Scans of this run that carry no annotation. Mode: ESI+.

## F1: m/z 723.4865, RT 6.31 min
m/z=663.455; rel=100 | m/z=664.458; rel=44 | m/z=607.389; rel=33 | m/z=685.437; rel=20 | m/z=551.325; rel=20 | m/z=495.267; rel=19 | m/z=608.398; rel=10 | m/z=439.204; rel=9 | m/z=665.461; rel=9 | m/z=552.328; rel=8 | m/z=496.270; rel=8 | m/z=686.443; rel=8 | m/z=609.400; rel=5

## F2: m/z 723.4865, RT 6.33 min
m/z=663.454; rel=100 | m/z=664.459; rel=52 | m/z=607.392; rel=35 | m/z=551.329; rel=22 | m/z=685.438; rel=20 | m/z=608.393; rel=16 | m/z=495.268; rel=16 | m/z=665.460; rel=13 | m/z=552.334; rel=9 | m/z=496.269; rel=7 | m/z=439.206; rel=7 | m/z=686.436; rel=6 | m/z=609.397; rel=5 | m/z=383.139; rel=4

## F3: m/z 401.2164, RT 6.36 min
m/z=352.680; rel=100 | m/z=353.677; rel=35 | m/z=354.175; rel=22 | m/z=378.003; rel=20 | m/z=399.296; rel=17 | m/z=358.005; rel=14 | m/z=348.989; rel=13 | m/z=83.015; rel=10 | m/z=309.948; rel=10 | m/z=345.164; rel=10 | m/z=380.002; rel=10 | m/z=361.191; rel=9 | m/z=384.115; rel=9 | m/z=362.855; rel=9

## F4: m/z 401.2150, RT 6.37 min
m/z=352.680; rel=100 | m/z=389.706; rel=47 | m/z=353.684; rel=46 | m/z=353.183; rel=34 | m/z=368.004; rel=27 | m/z=378.002; rel=25 | m/z=163.071; rel=23 | m/z=399.307; rel=23 | m/z=361.185; rel=18 | m/z=354.177; rel=14 | m/z=373.190; rel=14 | m/z=379.009; rel=13 | m/z=180.976; rel=11 | m/z=387.702; rel=11

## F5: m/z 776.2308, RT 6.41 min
m/z=371.100; rel=100 | m/z=355.071; rel=56 | m/z=445.123; rel=55 | m/z=372.103; rel=40 | m/z=223.063; rel=35 | m/z=299.062; rel=35 | m/z=446.117; rel=24 | m/z=373.097; rel=23 | m/z=359.028; rel=21 | m/z=297.084; rel=21 | m/z=429.087; rel=21 | m/z=357.068; rel=16 | m/z=519.144; rel=12 | m/z=356.071; rel=12

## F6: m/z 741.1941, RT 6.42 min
m/z=299.062; rel=100 | m/z=503.113; rel=65 | m/z=300.060; rel=56 | m/z=239.094; rel=56 | m/z=355.070; rel=49 | m/z=415.037; rel=44 | m/z=504.103; rel=37 | m/z=429.092; rel=36 | m/z=359.032; rel=32 | m/z=281.054; rel=27 | m/z=341.018; rel=26 | m/z=167.052; rel=22 | m/z=505.107; rel=22 | m/z=149.041; rel=18

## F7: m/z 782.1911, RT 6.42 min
m/z=782.188; rel=100 | m/z=357.070; rel=63 | m/z=373.095; rel=47 | m/z=356.072; rel=42 | m/z=355.072; rel=40 | m/z=371.101; rel=39 | m/z=374.100; rel=34 | m/z=372.104; rel=25 | m/z=223.066; rel=24 | m/z=431.084; rel=23 | m/z=447.120; rel=21 | m/z=359.032; rel=19 | m/z=432.081; rel=17 | m/z=504.118; rel=14

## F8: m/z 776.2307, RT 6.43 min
m/z=371.099; rel=100 | m/z=355.072; rel=59 | m/z=445.119; rel=51 | m/z=299.061; rel=45 | m/z=372.102; rel=45 | m/z=373.096; rel=25 | m/z=446.121; rel=21 | m/z=223.063; rel=21 | m/z=429.090; rel=21 | m/z=356.072; rel=20 | m/z=359.031; rel=17 | m/z=503.105; rel=17 | m/z=447.118; rel=15 | m/z=504.106; rel=15

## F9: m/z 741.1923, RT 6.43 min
m/z=299.060; rel=100 | m/z=503.106; rel=38 | m/z=429.092; rel=37 | m/z=359.027; rel=30 | m/z=355.070; rel=28 | m/z=504.098; rel=28 | m/z=149.040; rel=27 | m/z=430.091; rel=25 | m/z=415.039; rel=23 | m/z=300.064; rel=21 | m/z=416.035; rel=18 | m/z=281.049; rel=15 | m/z=239.090; rel=15 | m/z=357.069; rel=14

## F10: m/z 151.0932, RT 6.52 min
m/z=118.964; rel=100 | m/z=89.054; rel=91 | m/z=109.926; rel=26 | m/z=110.066; rel=25 | m/z=148.958; rel=22 | m/z=133.927; rel=22 | m/z=106.065; rel=16 | m/z=94.969; rel=14 | m/z=132.085; rel=14 | m/z=108.994; rel=14 | m/z=92.900; rel=11 | m/z=133.080; rel=11 | m/z=109.056; rel=11 | m/z=140.041; rel=10

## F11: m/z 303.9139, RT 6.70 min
m/z=280.898; rel=100 | m/z=282.897; rel=93 | m/z=252.902; rel=84 | m/z=262.888; rel=73 | m/z=281.900; rel=53 | m/z=298.909; rel=46 | m/z=234.891; rel=41 | m/z=219.879; rel=30 | m/z=191.888; rel=29 | m/z=218.897; rel=29 | m/z=283.904; rel=24 | m/z=300.907; rel=24 | m/z=250.898; rel=23 | m/z=296.917; rel=23

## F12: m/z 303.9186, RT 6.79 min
m/z=280.901; rel=100 | m/z=282.896; rel=47 | m/z=234.895; rel=45 | m/z=250.888; rel=39 | m/z=262.890; rel=34 | m/z=252.911; rel=33 | m/z=281.897; rel=24 | m/z=209.899; rel=23 | m/z=218.901; rel=18 | m/z=191.887; rel=18 | m/z=207.015; rel=18 | m/z=232.878; rel=17 | m/z=300.905; rel=16 | m/z=254.911; rel=15

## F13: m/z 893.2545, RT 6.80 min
m/z=355.071; rel=100 | m/z=429.088; rel=57 | m/z=356.071; rel=55 | m/z=371.100; rel=49 | m/z=445.127; rel=47 | m/z=372.101; rel=38 | m/z=223.061; rel=36 | m/z=299.059; rel=27 | m/z=357.067; rel=26 | m/z=281.051; rel=25 | m/z=359.035; rel=22 | m/z=446.131; rel=22 | m/z=285.009; rel=22 | m/z=300.070; rel=19

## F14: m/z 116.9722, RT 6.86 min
m/z=74.931; rel=100 | m/z=92.943; rel=53 | m/z=76.934; rel=51 | m/z=98.886; rel=27 | m/z=75.925; rel=22 | m/z=94.933; rel=22

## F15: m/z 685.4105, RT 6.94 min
m/z=625.379; rel=100 | m/z=569.317; rel=35 | m/z=626.395; rel=30 | m/z=513.259; rel=21 | m/z=570.322; rel=16 | m/z=627.388; rel=14 | m/z=457.193; rel=12 | m/z=514.260; rel=9 | m/z=518.983; rel=9 | m/z=571.330; rel=6 | m/z=640.595; rel=6 | m/z=513.219; rel=6 | m/z=428.112; rel=6 | m/z=642.895; rel=6

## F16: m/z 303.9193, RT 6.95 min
m/z=280.900; rel=100 | m/z=252.910; rel=93 | m/z=262.889; rel=63 | m/z=282.899; rel=45 | m/z=298.908; rel=42 | m/z=300.906; rel=38 | m/z=236.891; rel=31 | m/z=234.896; rel=28 | m/z=219.887; rel=27 | m/z=264.883; rel=25 | m/z=250.886; rel=24 | m/z=302.128; rel=19 | m/z=234.869; rel=19 | m/z=281.883; rel=18

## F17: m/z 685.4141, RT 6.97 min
m/z=625.379; rel=100 | m/z=569.317; rel=65 | m/z=626.383; rel=49 | m/z=513.261; rel=33 | m/z=571.337; rel=15 | m/z=570.323; rel=14 | m/z=458.194; rel=14 | m/z=607.021; rel=13 | m/z=627.390; rel=13 | m/z=515.258; rel=11 | m/z=237.115; rel=10 | m/z=401.015; rel=9 | m/z=514.260; rel=9 | m/z=605.426; rel=8

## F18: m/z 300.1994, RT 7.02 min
m/z=284.182; rel=100 | m/z=177.111; rel=81 | m/z=223.178; rel=67 | m/z=239.149; rel=54 | m/z=283.176; rel=48 | m/z=159.093; rel=46 | m/z=219.865; rel=44 | m/z=297.933; rel=44 | m/z=133.078; rel=40 | m/z=215.116; rel=40 | m/z=266.885; rel=40 | m/z=113.054; rel=35 | m/z=240.978; rel=35 | m/z=195.121; rel=33

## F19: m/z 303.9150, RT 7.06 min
m/z=280.899; rel=100 | m/z=252.904; rel=57 | m/z=281.900; rel=36 | m/z=262.886; rel=35 | m/z=298.910; rel=21 | m/z=236.908; rel=18 | m/z=234.900; rel=18 | m/z=209.900; rel=14 | m/z=191.891; rel=12 | m/z=302.166; rel=10 | m/z=257.911; rel=9 | m/z=207.873; rel=9 | m/z=273.918; rel=9 | m/z=254.894; rel=8

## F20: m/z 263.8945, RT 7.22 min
m/z=262.134; rel=100 | m/z=252.904; rel=20 | m/z=209.898; rel=14 | m/z=254.899; rel=11 | m/z=206.876; rel=11 | m/z=149.027; rel=10 | m/z=250.888; rel=10 | m/z=206.066; rel=9 | m/z=237.896; rel=9 | m/z=239.884; rel=9 | m/z=146.101; rel=8 | m/z=261.131; rel=8 | m/z=207.887; rel=8 | m/z=211.899; rel=8

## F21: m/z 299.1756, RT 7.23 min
m/z=253.175; rel=100 | m/z=133.084; rel=82 | m/z=133.067; rel=78 | m/z=244.093; rel=66 | m/z=238.103; rel=60 | m/z=257.907; rel=50 | m/z=134.076; rel=46 | m/z=135.967; rel=44 | m/z=205.119; rel=44 | m/z=220.891; rel=42 | m/z=234.982; rel=42 | m/z=250.903; rel=42 | m/z=283.181; rel=36 | m/z=240.127; rel=32

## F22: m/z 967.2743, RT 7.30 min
m/z=371.101; rel=100 | m/z=355.073; rel=98 | m/z=429.088; rel=60 | m/z=445.120; rel=49 | m/z=299.062; rel=34 | m/z=372.105; rel=33 | m/z=356.073; rel=28 | m/z=447.129; rel=26 | m/z=430.093; rel=26 | m/z=431.086; rel=21 | m/z=359.030; rel=21 | m/z=950.273; rel=15 | m/z=952.245; rel=15 | m/z=357.062; rel=15

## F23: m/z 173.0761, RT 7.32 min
m/z=173.077; rel=100 | m/z=133.927; rel=31 | m/z=156.076; rel=11 | m/z=114.104; rel=9

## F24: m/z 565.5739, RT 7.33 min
m/z=565.567; rel=100 | m/z=282.277; rel=72 | m/z=310.309; rel=63 | m/z=311.314; rel=25 | m/z=299.305; rel=22 | m/z=281.295; rel=18 | m/z=327.335; rel=12 | m/z=283.288; rel=9 | m/z=199.004; rel=5 | m/z=309.338; rel=5 | m/z=237.109; rel=4 | m/z=310.240; rel=4 | m/z=558.965; rel=3 | m/z=191.103; rel=3

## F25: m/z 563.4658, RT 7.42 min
m/z=310.312; rel=100 | m/z=282.277; rel=80 | m/z=237.109; rel=30 | m/z=293.175; rel=21 | m/z=507.410; rel=18 | m/z=563.474; rel=17 | m/z=281.305; rel=15 | m/z=299.306; rel=15 | m/z=209.114; rel=13 | m/z=309.330; rel=11 | m/z=327.334; rel=11 | m/z=311.309; rel=10 | m/z=209.136; rel=10 | m/z=283.280; rel=10

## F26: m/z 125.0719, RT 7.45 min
m/z=115.960; rel=100 | m/z=116.969; rel=67 | m/z=107.056; rel=23 | m/z=119.953; rel=23 | m/z=84.049; rel=21 | m/z=85.071; rel=14 | m/z=74.931; rel=13 | m/z=101.944; rel=12 | m/z=84.945; rel=11 | m/z=102.953; rel=10 | m/z=112.953; rel=10 | m/z=117.938; rel=9 | m/z=84.036; rel=9

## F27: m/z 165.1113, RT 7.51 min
m/z=165.113; rel=100 | m/z=83.055; rel=14 | m/z=148.082; rel=12 | m/z=147.089; rel=11 | m/z=124.075; rel=7 | m/z=107.062; rel=6 | m/z=125.080; rel=6 | m/z=150.130; rel=5 | m/z=137.094; rel=5 | m/z=123.087; rel=4 | m/z=125.983; rel=4 | m/z=107.043; rel=4 | m/z=119.969; rel=4 | m/z=82.057; rel=3

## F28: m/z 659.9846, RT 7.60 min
m/z=659.984; rel=100 | m/z=210.970; rel=26 | m/z=471.253; rel=13 | m/z=620.691; rel=13 | m/z=576.711; rel=12 | m/z=555.237; rel=12 | m/z=553.269; rel=11 | m/z=544.739; rel=9 | m/z=565.224; rel=9 | m/z=539.768; rel=9 | m/z=369.835; rel=9 | m/z=395.823; rel=9 | m/z=553.195; rel=9 | m/z=569.739; rel=9

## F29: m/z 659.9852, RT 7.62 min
m/z=659.986; rel=100 | m/z=359.081; rel=13 | m/z=525.794; rel=11 | m/z=567.222; rel=11 | m/z=460.728; rel=10 | m/z=594.428; rel=10 | m/z=400.288; rel=9 | m/z=595.060; rel=8 | m/z=178.971; rel=8 | m/z=478.730; rel=8 | m/z=563.747; rel=8 | m/z=543.431; rel=7 | m/z=574.781; rel=7 | m/z=555.133; rel=7

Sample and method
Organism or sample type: Homo sapiens
MS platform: maXis
Material: urine
Clinical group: healthy
Study: DrugMetabolism
